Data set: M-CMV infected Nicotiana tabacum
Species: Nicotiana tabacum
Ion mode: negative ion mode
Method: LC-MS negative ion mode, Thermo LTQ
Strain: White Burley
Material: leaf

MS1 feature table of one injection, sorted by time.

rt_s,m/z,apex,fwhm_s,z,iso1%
190,429.1,1.5e3,4,-,-
190,330.0,1.4e3,3,-,-
190,361.3,1.3e3,3,-,-
190,287.3,1.2e3,3,-,-
190,366.2,9.6e2,3,-,-
190,525.1,7.8e2,5,-,-
190,592.8,7.1e2,5,-,-
190,328.0,4.6e3,3,1,31
190,261.1,2.1e3,5,-,-
190,96.2,2.1e3,8,-,-
190,305.9,1.7e3,3,-,-
190,316.1,1.4e3,6,-,-
190,775.9,1.2e3,4,-,-
190,307.0,9.5e2,3,-,-
190,422.1,9.1e2,2,-,-
190,423.9,8.9e2,4,-,-
190,760.8,8.3e2,2,-,-
190,393.3,7.8e2,2,-,-
191,754.1,5.8e3,2,1,39
191,325.9,5.1e3,3,-,-
191,507.1,4.3e3,2,1,49
191,511.1,4.1e3,2,1,25
191,752.1,4.1e3,2,1,34
191,305.2,4.0e3,2,-,-
191,335.3,4.0e3,3,1,18
191,303.8,2.8e3,3,-,-
191,756.2,2.4e3,2,1,29
191,998.9,2.0e3,1,1,26
191,280.0,1.9e3,1,-,-
191,289.9,1.9e3,2,-,-
191,770.1,1.7e3,2,1,53
191,303.1,1.7e3,3,-,-
191,289.0,1.5e3,2,-,-
191,526.9,1.5e3,3,-,-
191,529.0,1.3e3,2,-,-
191,750.1,1.3e3,2,1,59
191,540.9,1.1e3,2,-,-
191,371.3,9.9e2,2,-,-
191,777.3,8.5e2,4,-,-
191,542.2,8.5e2,2,-,-
191,302.2,8.2e2,2,-,-
191,769.1,6.8e2,2,-,-
191,779.8,5.8e3,2,1,14
191,777.9,5.4e3,2,1,39
191,673.3,2.3e3,2,1,41
191,939.3,2.2e3,2,1,51
191,327.2,2.0e3,3,-,-
191,625.0,1.7e3,2,-,-
191,381.5,1.4e3,3,-,-
191,716.4,1.3e3,3,1,44
191,627.2,1.3e3,3,-,-
191,773.9,9.7e2,5,-,-
191,302.0,8.6e2,3,-,-
191,428.1,8.5e2,4,-,-
191,278.1,7.4e2,5,-,-
192,160.3,1.5e3,7,-,-
192,592.3,7.0e2,6,-,-
192,228.3,2.9e3,6,-,-
192,725.4,2.2e3,2,1,56
192,457.0,1.6e3,2,-,-
193,442.3,1.9e3,3,1,36
193,317.2,1.5e3,4,-,-
193,252.5,1.1e3,4,-,-
193,236.7,1.8e3,4,-,-
193,686.4,1.1e3,2,-,-
193,321.2,9.3e2,2,-,-
194,313.1,2.4e3,3,-,-
194,398.8,2.1e3,2,-,-
194,765.0,2.0e3,2,1,47
194,459.0,1.3e3,1,-,-
194,405.1,1.2e3,3,-,-
194,341.2,9.5e2,9,-,-
194,477.1,8.3e2,4,-,-
194,389.1,8.1e2,10,-,-
194,544.6,8.1e2,2,-,-
194,239.1,7.7e2,4,-,-
194,279.3,7.6e2,4,-,-
194,481.3,7.6e2,6,-,-
194,406.1,6.9e2,4,-,-
194,275.2,4.1e3,2,-,-
194,684.4,2.4e3,2,1,44
194,335.2,1.8e3,2,-,-
194,222.3,1.6e3,6,-,-
194,467.3,1.4e3,4,1,38
194,596.4,1.1e3,4,-,-
194,423.1,9.7e2,5,-,-
194,333.2,9.7e2,2,-,-
194,328.3,7.8e2,4,-,-
194,719.4,7.1e2,3,-,-
194,557.3,1.8e3,2,1,33
194,272.3,1.1e3,14,-,-
194,572.4,1.0e3,6,-,-
194,416.2,9.3e2,4,-,-
194,346.4,8.3e2,4,-,-
194,369.1,8.2e2,2,-,-
194,401.3,7.1e2,2,-,-
194,465.3,7.1e2,7,-,-
194,319.3,6.8e2,3,-,-
195,598.2,3.8e3,2,1,33
195,657.3,2.4e3,3,1,48
195,720.5,1.8e3,2,1,52
195,571.2,1.4e3,3,-,-
195,596.8,1.2e3,5,-,-
195,573.2,1.1e3,2,-,-
195,742.5,9.6e2,1,1,51
195,258.9,8.4e2,10,-,-
195,595.2,7.6e2,10,-,-
195,736.4,7.0e2,6,-,-
196,315.2,3.5e3,3,-,-
196,413.1,3.2e3,4,-,-
196,705.7,8.2e2,2,-,-
196,364.3,7.0e2,2,-,-
196,382.1,1.4e3,3,-,-
196,585.1,1.2e3,3,1,40
196,871.4,8.5e2,5,-,-
196,732.2,2.5e3,2,1,38
196,291.1,1.5e3,2,1,27
196,447.3,1.3e3,2,-,-
196,347.3,1.0e3,2,-,-
196,451.3,9.6e2,7,-,-
196,730.3,8.9e2,4,-,-
196,670.4,6.9e2,4,-,-
197,497.2,8.6e2,4,1,43
197,480.8,8.4e2,7,-,-
197,385.2,7.8e2,7,-,-
197,339.2,7.5e2,9,-,-
198,413.3,2.0e3,5,-,-
198,545.3,8.4e2,8,1,47
198,518.9,1.9e3,2,1,43
198,355.0,6.8e2,3,-,-
198,580.3,6.8e2,6,-,-
198,514.4,6.7e2,7,-,-
199,521.3,1.7e3,2,-,-
199,96.1,8.1e2,3,-,-
199,425.1,8.1e2,5,-,-
199,542.9,7.8e2,4,-,-
199,381.2,3.2e3,3,-,-
199,111.1,1.9e3,6,-,-
199,317.2,1.3e3,3,-,-
199,371.2,1.3e3,2,-,-
199,236.3,1.0e3,7,-,-
199,350.6,7.8e2,12,-,-
200,837.4,4.3e3,2,1,49
200,208.2,3.7e3,2,-,-
200,429.2,1.6e3,3,1,40
200,330.3,1.2e3,2,-,-
200,319.4,8.7e2,2,-,-
200,328.7,6.9e2,3,-,-
200,401.0,2.0e3,3,-,-
200,447.3,1.4e3,2,-,-
201,481.2,1.2e3,2,-,-
201,717.4,9.7e2,4,-,-
201,700.4,2.0e3,2,1,51
201,415.2,1.7e3,3,1,45
201,476.4,1.2e3,2,-,-
201,459.3,8.6e2,3,-,-
201,570.9,8.6e2,4,-,-
202,178.3,2.5e3,10,-,-
202,307.0,9.1e2,4,-,-
202,686.4,8.4e2,5,-,-
202,720.4,7.0e2,7,-,-
202,249.1,3.2e3,2,-,-
202,441.4,1.1e3,3,-,-
202,331.2,9.0e2,12,-,-
202,477.4,8.3e2,2,-,-
202,290.5,7.9e2,3,-,-
203,500.8,1.2e3,3,-,-
203,480.1,1.0e3,2,-,-
203,604.5,9.8e2,2,-,-
203,435.3,9.5e2,4,1,42
203,522.1,7.1e2,4,-,-
203,478.4,7.0e2,3,-,-
203,197.0,3.2e3,3,-,-
203,295.2,1.4e3,2,-,-
203,457.4,9.1e2,3,-,-
204,223.0,3.9e3,4,-,-
204,254.4,2.7e3,39,-,-
204,447.4,2.2e3,2,-,-
204,439.3,1.2e3,3,-,-
204,559.5,1.1e3,9,-,-
204,392.3,8.0e2,7,-,-
204,431.2,2.9e3,3,1,36
204,825.3,1.4e3,1,-,-
205,144.2,4.0e3,26,-,-
205,240.0,3.7e3,2,-,-
205,368.2,1.3e3,3,-,-
205,391.2,1.3e3,4,-,-
205,346.6,7.7e2,4,-,-
205,361.2,7.6e2,14,-,-
205,430.3,7.0e2,2,-,-
205,324.1,6.9e2,3,-,-
205,379.2,1.0e3,2,-,-
205,345.3,9.0e2,3,-,-
205,723.8,7.0e2,4,-,-
205,470.1,6.8e2,5,-,-
206,329.1,8.6e2,7,-,-
206,220.1,1.5e3,2,-,-
206,266.9,1.1e3,9,-,-
206,463.3,9.3e2,6,-,-
207,160.2,2.4e3,9,-,-
